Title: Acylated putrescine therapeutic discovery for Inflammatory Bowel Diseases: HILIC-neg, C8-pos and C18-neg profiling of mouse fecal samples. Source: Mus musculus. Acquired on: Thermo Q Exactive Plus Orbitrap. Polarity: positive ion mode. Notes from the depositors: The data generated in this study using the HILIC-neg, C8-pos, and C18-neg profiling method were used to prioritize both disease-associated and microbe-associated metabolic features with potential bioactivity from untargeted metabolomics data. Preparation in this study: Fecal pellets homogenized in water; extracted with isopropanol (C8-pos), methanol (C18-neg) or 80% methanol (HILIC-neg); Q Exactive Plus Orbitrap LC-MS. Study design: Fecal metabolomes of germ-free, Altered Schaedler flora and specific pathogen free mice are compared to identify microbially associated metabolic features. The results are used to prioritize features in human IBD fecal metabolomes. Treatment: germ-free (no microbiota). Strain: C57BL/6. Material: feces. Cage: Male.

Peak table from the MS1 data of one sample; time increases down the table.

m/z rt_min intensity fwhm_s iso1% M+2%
818.268 8.35 6.2e5 8 76 -
740.521 8.35 5.5e5 3 - -
593.513 8.35 5.4e5 3 44 -
676.997 8.35 3.7e5 5 - -
633.505 8.35 1.0e6 3 40 10
617.959 8.35 6.9e5 7 22 -
688.004 8.35 2.7e5 9 - -
560.175 8.36 3.9e5 9 - -
665.740 8.36 4.5e5 7 - -
804.261 8.36 3.4e5 9 - -
734.559 8.36 3.3e5 4 - -
665.489 8.37 3.9e5 7 - -
607.705 8.37 3.5e5 7 - -
677.248 8.37 2.0e5 5 - -
733.556 8.37 1.2e6 6 - -
607.203 8.37 9.9e5 7 7 -
559.924 8.37 6.1e5 9 - -
803.259 8.37 5.7e5 9 137 -
786.571 8.37 2.8e5 5 - -
734.628 8.37 2.7e5 6 54 -
607.454 8.38 6.3e5 9 - -
564.535 8.38 3.9e5 4 43 -
576.474 8.38 2.8e5 4 - -
881.642 8.38 2.4e5 7 24 -
520.508 8.38 1.1e6 4 36 9
556.472 8.38 2.4e5 4 42 -
666.242 8.38 2.4e5 7 - -
559.674 8.39 8.9e5 9 - -
586.517 8.39 5.1e5 4 42 -
788.583 8.40 7.7e5 9 - -
654.733 8.40 6.6e5 7 44 -
803.928 8.40 6.3e5 9 - -
595.946 8.40 6.3e5 8 23 -
606.952 8.40 6.0e5 9 - -
540.525 8.40 2.4e5 3 - -
665.990 8.41 3.8e5 7 - -
867.301 8.41 2.8e5 7 - -
493.420 8.41 4.2e5 3 41 -
801.546 8.42 1.2e6 3 51 -
584.500 8.42 1.2e6 3 36 -
279.231 8.42 9.0e5 6 20 -
596.447 8.42 7.2e5 6 - -
796.591 8.42 4.7e5 3 51 -
727.571 8.42 4.0e5 3 39 -
789.587 8.42 4.0e5 8 - -
552.430 8.42 3.6e5 9 - -
713.270 8.42 2.6e5 5 64 -
606.507 8.42 2.3e5 4 - -
643.727 8.42 8.1e5 6 - -
654.482 8.42 5.0e5 6 111 -
852.290 8.42 4.6e5 7 - -
488.466 8.42 3.2e5 4 - -
707.595 8.42 3.2e5 4 - -
866.632 8.42 2.8e5 7 - -
702.514 8.42 2.2e5 7 - -
553.437 8.42 2.2e5 9 - -
775.246 8.42 2.1e5 6 - -
596.197 8.43 1.0e6 7 - -
773.908 8.43 8.5e5 7 52 -
965.615 8.43 4.7e5 4 49 22
852.625 8.43 3.4e5 8 - -
766.578 8.43 3.4e5 3 48 -
702.263 8.43 2.7e5 6 - -
583.450 8.43 2.5e5 9 52 -
789.252 8.43 8.8e5 6 - -
643.475 8.43 6.0e5 6 126 -
837.615 8.43 5.5e5 8 84 -
960.659 8.43 3.0e5 4 52 -
803.553 8.43 2.3e5 3 - -
852.959 8.43 2.1e5 6 - -
533.457 8.44 5.3e5 4 - -
644.228 8.44 5.1e5 2 - -
866.967 8.44 3.6e5 7 - -
611.463 8.44 3.4e5 6 39 -
585.190 8.44 8.0e5 7 - -
708.461 8.44 7.3e5 4 - -
659.520 8.44 7.1e5 4 44 -
720.553 8.44 5.7e5 4 53 -
811.734 8.44 4.6e5 4 37 -
619.527 8.44 4.0e5 3 37 -
596.698 8.44 3.8e5 7 - -
691.257 8.44 3.1e5 7 86 -
556.814 8.44 2.5e5 2 - -
964.822 8.45 1.2e6 3 28 -
788.918 8.45 9.6e5 8 - -
632.720 8.45 9.1e5 7 - -
774.576 8.45 8.6e5 8 - -
632.469 8.45 6.7e5 6 - -
851.956 8.45 5.1e5 4 - -
622.466 8.45 2.3e5 2 - -
518.455 8.45 8.3e5 4 34 -
546.487 8.45 8.1e5 5 - -
584.939 8.45 7.7e5 7 103 -
430.375 8.45 2.7e5 3 - -
967.769 8.45 5.3e5 3 80 -
621.713 8.46 7.8e5 7 55 -
497.386 8.46 6.8e5 4 - -
633.221 8.46 4.1e5 6 - -
900.989 8.46 2.6e5 3 105 -
633.474 8.46 2.3e5 5 - -
